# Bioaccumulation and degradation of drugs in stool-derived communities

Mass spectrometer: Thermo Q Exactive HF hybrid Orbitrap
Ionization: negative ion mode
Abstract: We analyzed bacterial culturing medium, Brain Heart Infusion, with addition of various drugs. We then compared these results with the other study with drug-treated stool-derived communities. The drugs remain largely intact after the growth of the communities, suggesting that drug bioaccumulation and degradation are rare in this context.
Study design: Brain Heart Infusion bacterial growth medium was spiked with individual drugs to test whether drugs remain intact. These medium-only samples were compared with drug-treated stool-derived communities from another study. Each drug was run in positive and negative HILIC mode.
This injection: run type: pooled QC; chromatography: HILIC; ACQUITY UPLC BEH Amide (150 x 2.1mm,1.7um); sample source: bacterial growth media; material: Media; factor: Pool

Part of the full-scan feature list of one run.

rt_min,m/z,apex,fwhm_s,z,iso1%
2.29,240.001,3.5e5,2,-,-
2.29,236.104,3.0e5,2,-,-
2.29,196.072,2.6e5,4,-,-
2.29,310.002,1.7e5,3,-,-
2.29,456.238,1.5e5,2,-,-
2.29,467.191,1.4e6,2,1,22
2.29,406.118,1.3e6,2,-,-
2.29,241.038,5.9e5,2,-,-
2.29,165.068,5.0e5,3,-,-
2.29,451.068,4.9e5,1,-,-
2.29,210.077,4.2e5,2,-,-
2.29,574.041,3.1e5,2,-,-
2.29,116.050,2.9e5,2,-,-
2.29,292.075,2.8e5,2,-,-
2.29,405.927,2.4e5,2,-,-
2.29,321.966,2.4e5,2,-,-
2.29,164.663,2.2e5,3,-,-
2.29,62.008,2.2e5,2,-,-
2.29,148.048,2.1e5,2,-,-
2.29,551.153,2.1e5,2,-,-
2.29,538.929,1.9e5,2,-,-
2.29,407.925,1.8e5,2,-,-
2.29,489.889,1.5e5,2,-,-
2.29,543.190,1.5e5,3,-,-
2.30,417.226,1.3e6,2,1,20
2.30,291.146,1.3e6,3,1,20
2.30,242.078,5.5e5,3,-,-
2.30,454.967,4.6e5,2,-,-
2.30,288.084,4.4e5,2,-,-
2.30,417.954,4.1e5,2,-,-
2.30,535.029,4.0e5,2,-,-
2.30,238.131,3.2e5,2,-,-
2.30,62.009,2.2e5,2,-,-
2.30,384.154,1.6e5,3,-,-
2.31,499.918,7.3e5,2,-,-
2.31,397.246,6.7e5,5,1,22
2.31,303.167,3.8e5,3,-,-
2.31,257.162,3.3e5,3,-,-
2.31,410.170,3.1e5,3,-,-
2.31,233.155,2.0e5,9,-,-
2.31,667.841,1.9e5,2,-,-
2.31,342.178,1.8e5,4,-,-
2.31,211.062,1.8e5,2,-,-
2.31,501.916,1.7e5,2,-,-
2.31,144.045,1.4e5,5,-,-
2.32,151.061,1.4e6,3,-,-
2.32,363.179,1.2e6,3,-,-
2.32,383.242,7.3e5,1,-,-
2.32,409.185,7.1e5,2,1,14
2.32,298.010,6.5e5,2,-,-
2.32,431.230,4.7e5,3,-,-
2.32,333.122,4.3e5,2,-,-
2.32,337.152,4.0e5,2,-,-
2.32,583.879,3.7e5,2,-,-
2.32,288.851,2.4e5,5,-,-
2.32,716.690,2.3e5,3,-,-
2.32,214.919,2.3e5,3,-,-
2.32,300.135,1.9e5,3,-,-
2.32,372.813,1.7e5,4,-,-
2.32,245.093,1.5e5,2,-,-
2.32,257.068,1.3e5,3,-,-
2.32,494.274,1.3e5,2,-,-
2.32,299.138,1.1e6,2,-,-
2.32,464.805,1.1e6,3,1,7
2.32,291.099,1.1e6,3,1,14
2.32,247.112,7.2e5,3,-,-
2.32,548.767,6.8e5,3,1,10
2.32,381.972,6.4e5,2,-,-
2.32,425.205,5.5e5,3,1,16
2.32,465.933,3.8e5,2,-,-
2.32,632.728,3.1e5,2,-,-
2.32,549.895,3.1e5,2,-,-
2.32,164.112,3.0e5,2,-,-
2.32,153.031,2.4e5,2,-,-
2.32,439.220,2.3e5,3,-,-
2.32,345.086,2.1e5,3,-,-
2.32,279.084,1.9e5,2,-,-
2.32,634.727,1.7e5,3,-,-
2.32,375.061,1.5e5,2,-,-
2.33,261.125,1.4e6,3,-,-
2.33,197.066,7.2e5,5,-,-
2.33,633.857,2.0e5,2,-,-
2.33,211.082,1.6e5,4,-,-
2.34,243.062,6.7e5,3,-,-
2.34,429.218,5.4e5,3,1,18
2.34,200.067,5.0e5,2,-,-
2.34,224.115,3.9e5,2,-,-
2.34,170.057,3.8e5,2,-,-
2.34,196.947,2.6e5,4,-,-
2.34,468.148,2.4e5,3,-,-
2.34,176.092,2.3e5,3,-,-
2.34,454.777,1.6e5,3,-,-
2.34,131.084,1.5e5,3,-,-
2.34,318.158,1.2e6,1,-,-
2.34,332.165,5.3e5,3,1,16
2.34,364.163,4.3e5,2,-,-
2.35,310.151,1.2e6,2,1,16
2.35,311.102,8.9e5,3,1,15
2.35,333.178,5.0e5,2,-,-
2.35,287.173,3.9e5,2,-,-
2.36,293.151,7.2e5,4,1,17
2.36,237.099,2.6e5,3,-,-
2.36,389.194,2.1e5,4,-,-
2.36,498.203,1.5e5,2,-,-
2.36,395.063,1.4e5,3,-,-
2.37,357.215,5.6e5,3,1,22
2.37,185.045,4.4e5,2,-,-
2.37,210.124,3.3e5,2,-,-
2.37,455.288,2.2e5,2,-,-
2.37,228.137,2.2e5,3,-,-
2.37,323.149,1.9e5,2,-,-
2.37,147.066,1.7e5,3,-,-
2.37,428.251,1.5e5,3,-,-
2.37,260.071,1.5e5,3,-,-
2.37,361.107,7.7e5,2,1,18
2.37,360.131,5.8e5,2,-,-
2.37,229.083,5.0e5,3,-,-
2.37,364.188,4.8e5,3,1,19
2.37,448.230,4.7e5,2,-,-
2.37,128.071,3.4e5,3,-,-
2.37,362.176,3.1e5,2,-,-
2.37,131.034,3.1e5,4,-,-
2.37,279.099,2.9e5,2,-,-
2.37,194.012,2.7e5,2,-,-
2.37,231.992,2.4e5,2,-,-
2.37,263.117,2.3e5,3,-,-
2.37,346.162,1.9e5,3,-,-
2.37,359.979,1.9e5,3,-,-
2.37,229.049,1.8e5,2,-,-
2.37,424.122,1.8e5,2,-,-
2.37,461.241,1.8e5,3,-,-
2.37,162.839,1.7e5,2,-,-
2.37,160.841,1.7e5,2,-,-
2.37,415.257,1.6e5,2,-,-
2.37,366.180,1.6e5,2,-,-
2.37,140.985,1.6e5,5,-,-
2.37,477.284,1.5e5,3,-,-
2.37,218.103,1.5e5,2,-,-
2.37,134.864,1.3e5,3,-,-
2.38,527.248,1.2e6,2,1,27
2.38,256.059,9.0e5,2,-,-
2.38,266.088,8.8e5,2,-,-
2.38,71.013,8.5e5,3,-,-
2.38,254.067,8.1e5,2,1,16
2.38,143.034,6.1e5,3,-,-
2.38,336.170,6.0e5,3,-,-
2.38,210.088,5.9e5,2,-,-
2.38,406.105,5.5e5,2,-,-
2.38,201.088,5.4e5,2,-,-
2.38,491.194,4.8e5,2,1,22
2.38,267.986,4.8e5,2,-,-
2.38,61.987,4.8e5,3,-,-
2.38,377.194,4.6e5,2,-,-
2.38,348.160,4.6e5,3,-,-
2.38,480.257,4.5e5,3,1,33
2.38,284.071,4.3e5,2,-,-
2.38,350.172,4.0e5,3,1,19
2.38,360.099,4.0e5,2,-,-
2.38,401.241,3.8e5,2,-,-
2.38,272.125,3.6e5,3,-,-
2.38,356.139,3.5e5,2,-,-
2.38,180.899,3.5e5,2,-,-
2.38,172.061,3.2e5,2,-,-
2.38,334.178,3.1e5,2,-,-
2.38,258.056,3.1e5,2,-,-
2.38,274.023,2.9e5,2,-,-
2.38,275.089,2.9e5,3,-,-
2.38,242.052,2.8e5,2,-,-
2.38,317.021,2.7e5,2,-,-
2.38,220.082,2.6e5,3,-,-
2.38,399.189,2.4e5,2,-,-
2.38,385.246,2.3e5,2,-,-
2.38,94.994,2.3e5,6,-,-
2.38,355.163,2.0e5,3,-,-
2.38,492.257,2.0e5,2,-,-
2.38,454.267,2.0e5,2,-,-
2.38,170.870,2.0e5,2,-,-
2.38,136.909,1.9e5,2,-,-
2.38,338.167,1.8e5,2,-,-
2.38,286.141,1.7e5,3,-,-
2.38,94.980,1.7e5,3,-,-
2.38,240.099,1.7e5,3,-,-
2.38,136.076,1.6e5,2,-,-
2.38,362.136,1.5e5,4,-,-
2.38,239.078,1.3e5,3,-,-
2.39,284.125,1.4e6,2,1,14
2.39,296.099,9.0e5,2,1,14
2.39,189.040,6.1e5,2,-,-
2.39,364.128,5.5e5,4,-,-
2.39,366.046,4.6e5,2,-,-
2.39,354.126,3.5e5,2,-,-
2.39,537.304,2.9e5,2,1,30
2.39,371.230,2.9e5,3,-,-
2.39,352.165,2.9e5,2,-,-
2.39,231.099,2.7e5,3,-,-
2.39,501.305,2.5e5,2,-,-
2.39,235.072,2.4e5,2,-,-
2.39,149.045,2.2e5,4,-,-
2.39,615.316,2.1e5,2,-,-
2.39,74.024,1.9e5,3,-,-
2.39,429.272,1.9e5,3,-,-
2.39,271.094,1.7e5,2,-,-
2.39,289.141,1.5e5,2,-,-
2.39,243.146,1.5e5,2,-,-
2.39,498.213,1.4e5,1,-,-
2.39,174.040,1.2e6,2,-,-
2.39,120.037,1.1e6,2,-,-
2.39,279.135,9.0e5,3,1,10
2.39,551.284,8.9e5,2,1,26
2.39,188.056,8.0e5,6,1,9
2.39,545.283,7.4e5,3,1,35
2.39,356.183,6.7e5,3,-,-
2.39,819.427,5.5e5,3,1,38
2.39,241.094,5.5e5,4,-,-
2.39,202.072,5.1e5,4,-,-
2.39,399.164,5.0e5,2,-,-
2.39,283.069,4.3e5,2,-,-
2.39,201.124,4.3e5,2,-,-
2.39,387.150,4.3e5,2,1,22
2.39,453.236,3.5e5,2,-,-
2.39,395.168,3.2e5,2,-,-
2.39,324.193,3.1e5,2,-,-
2.39,313.114,2.9e5,6,-,-
2.39,440.252,2.1e5,3,-,-
2.39,211.072,2.1e5,3,-,-
2.39,159.029,1.7e5,5,-,-
2.39,366.125,1.5e5,4,-,-
2.39,634.329,1.5e5,4,-,-
2.39,144.991,1.3e5,9,-,-
2.40,393.200,6.3e5,2,-,-
2.40,298.177,3.0e5,4,-,-
2.40,367.154,3.0e5,2,-,-
2.40,264.055,1.7e5,3,-,-
2.40,420.236,1.5e5,2,-,-
2.40,445.170,1.4e5,2,-,-
2.40,525.305,1.4e5,2,-,-
2.41,190.928,7.5e5,6,-,-
2.41,119.011,4.8e5,4,-,-
2.41,534.297,2.8e5,2,1,30
2.41,137.986,2.2e5,3,-,-
2.41,152.048,1.4e5,2,-,-
2.41,400.170,1.4e6,2,1,17
2.41,226.131,6.0e5,2,-,-
2.41,146.938,4.2e5,8,-,-
2.41,157.061,3.0e5,3,-,-
2.41,253.119,1.6e5,4,-,-
2.42,573.362,1.1e6,2,1,30
2.42,502.325,8.8e5,2,1,30
2.42,310.078,8.6e5,3,1,12
2.42,633.326,3.7e5,5,-,-
2.42,335.183,3.2e5,2,-,-
2.42,431.288,3.1e5,2,-,-
2.42,417.199,3.0e5,2,-,-
2.42,329.133,1.9e5,2,-,-
2.42,100.003,1.7e5,3,-,-
2.43,219.044,6.9e5,3,1,13
2.43,728.346,6.7e5,3,1,50
2.43,349.173,3.0e5,2,-,-
2.43,368.120,2.3e5,4,-,-
2.43,232.083,2.2e5,2,-,-
2.43,374.087,1.8e5,2,-,-
2.43,447.246,1.8e5,2,-,-
2.43,251.117,1.4e5,2,-,-
2.44,387.225,1.0e6,2,1,20
2.44,146.045,9.0e5,2,-,-
2.44,98.024,3.7e5,3,-,-
2.44,241.083,3.6e5,3,-,-
2.44,370.137,3.0e5,3,-,-
2.44,836.432,2.0e5,2,-,-
2.44,272.125,2.0e5,3,-,-
2.44,126.055,2.0e5,2,-,-
2.44,399.108,1.9e5,3,-,-
2.44,413.241,1.9e5,3,-,-
2.44,369.214,1.9e5,2,-,-
2.44,232.005,1.8e5,2,-,-
2.44,283.945,1.7e5,2,-,-
2.44,267.010,1.7e5,4,-,-
2.44,337.126,1.6e5,4,-,-
2.44,326.109,1.5e5,2,-,-
2.44,421.148,1.5e5,2,-,-
2.44,330.167,1.5e5,3,-,-
2.44,355.163,7.7e5,2,1,17
2.44,293.974,7.5e5,3,-,-
2.44,448.230,7.3e5,2,1,21
2.44,301.141,6.4e5,3,-,-
2.44,277.120,6.1e5,3,1,18
2.44,343.199,3.8e5,3,-,-
2.44,335.073,3.8e5,2,-,-
2.44,273.088,3.7e5,2,-,-
2.44,369.178,3.5e5,5,-,-
2.44,201.051,3.4e5,5,-,-
2.44,274.120,3.3e5,2,1,23
2.44,397.020,3.2e5,2,-,-
2.44,201.088,2.8e5,4,-,-
2.44,147.029,2.7e5,5,-,-
2.44,513.305,2.7e5,2,-,-
2.44,237.099,2.5e5,2,-,-
2.44,516.250,2.4e5,2,1,27
2.44,287.968,2.3e5,2,-,-
2.44,157.025,2.1e5,2,-,-
2.44,243.099,2.0e5,3,-,-
2.44,492.257,1.6e5,3,-,-
2.44,469.231,1.6e5,2,-,-
2.44,812.443,1.6e5,2,-,-
2.44,284.045,1.6e5,3,-,-
2.44,457.183,1.5e5,2,-,-
2.44,373.173,1.5e5,3,-,-
2.44,185.093,1.5e5,2,-,-
2.44,484.278,1.5e5,2,-,-
2.44,214.072,1.5e5,3,-,-
2.44,391.138,1.4e5,2,-,-
2.44,356.066,1.3e5,4,-,-
2.45,259.049,1.1e6,2,-,-
2.45,287.125,9.9e5,3,1,9
2.45,242.052,9.3e5,3,1,7
2.45,61.987,8.0e5,4,-,-
2.45,302.136,6.9e5,2,-,-
2.45,78.985,5.5e5,2,-,-
2.45,304.134,4.9e5,2,-,-
2.45,191.019,4.5e5,3,-,-
2.45,176.002,4.1e5,3,-,-
2.45,351.060,3.9e5,2,-,-
2.45,219.077,3.7e5,2,-,-
2.45,257.114,3.7e5,3,-,-
2.45,367.105,3.5e5,3,-,-
2.45,362.176,3.1e5,2,-,-
2.45,156.093,2.7e5,3,-,-
2.45,471.283,2.4e5,2,-,-
2.45,429.199,2.4e5,2,-,-
2.45,158.045,2.4e5,3,-,-
2.45,294.083,2.2e5,2,-,-
2.45,218.067,2.1e5,3,-,-
2.45,334.978,1.8e5,2,-,-
2.45,246.062,1.8e5,3,-,-
2.45,387.061,1.6e5,3,-,-
2.45,345.130,1.6e5,3,-,-
2.45,419.207,1.6e5,2,-,-
2.45,100.040,1.5e5,2,-,-
2.45,245.114,1.4e5,4,-,-
2.45,389.193,1.3e5,2,-,-
2.46,231.098,9.6e5,3,-,-
2.46,187.072,8.4e5,2,-,-
2.46,445.183,7.7e5,2,1,18
2.46,510.267,5.6e5,3,1,25
2.46,243.062,2.8e5,2,-,-
2.46,617.277,2.3e5,3,-,-
2.46,274.093,2.2e5,3,-,-
2.46,442.268,1.9e5,3,-,-
2.46,367.136,1.4e5,2,-,-
2.46,68.995,9.2e5,10,-,-
2.46,187.941,7.5e5,3,-,-
2.46,366.180,6.9e5,3,1,20
2.46,756.395,6.6e5,3,1,51
2.46,232.931,4.8e5,3,-,-
2.46,272.162,3.9e5,3,-,-
2.46,294.053,3.1e5,6,1,30
2.46,229.937,2.7e5,3,-,-
2.46,316.115,2.0e5,3,-,-
2.46,409.246,2.0e5,4,-,-
2.46,272.024,2.0e5,2,-,-
2.46,249.019,1.7e5,3,-,-
2.46,227.078,1.7e5,2,-,-
2.46,175.024,1.7e5,3,-,-
2.46,444.197,1.3e5,3,-,-
2.46,392.183,1.3e5,3,-,-
2.47,142.050,1.2e6,3,1,6
2.47,279.135,7.6e5,3,1,12
2.47,322.114,6.3e5,2,-,-
2.47,376.188,4.6e5,3,-,-
2.47,363.178,3.4e5,3,-,-
2.47,459.199,2.7e5,2,-,-
2.47,501.200,2.4e5,2,-,-
2.47,323.102,2.1e5,2,-,-
2.47,314.136,1.6e5,4,-,-
2.47,358.199,1.4e5,3,-,-
2.47,217.082,1.4e5,2,-,-
2.47,245.044,1.3e5,3,-,-
2.48,365.120,9.5e5,2,-,-
2.48,409.147,8.1e5,2,-,-
2.48,305.081,6.8e5,2,-,-
2.48,117.928,4.6e5,3,-,-
2.48,245.096,4.4e5,2,-,-
2.48,177.040,3.5e5,2,-,-
2.48,144.077,2.8e5,2,-,-
2.48,284.162,2.6e5,3,-,-
2.48,657.326,2.4e5,3,1,32
2.48,236.093,2.3e5,3,-,-
2.48,371.230,2.2e5,4,-,-
2.48,114.933,2.1e5,3,-,-
2.48,141.066,2.0e5,2,-,-
2.48,105.018,1.9e5,2,-,-
2.48,425.161,1.8e5,2,-,-
2.48,470.262,1.5e5,3,-,-
2.48,134.894,1.3e5,2,-,-
2.49,221.093,1.5e6,3,1,15
2.49,393.188,1.1e6,4,-,-
2.49,201.957,6.2e5,3,-,-
2.49,401.157,6.1e5,2,-,-
2.49,297.070,5.1e5,1,-,-
2.49,88.039,4.2e5,2,-,-
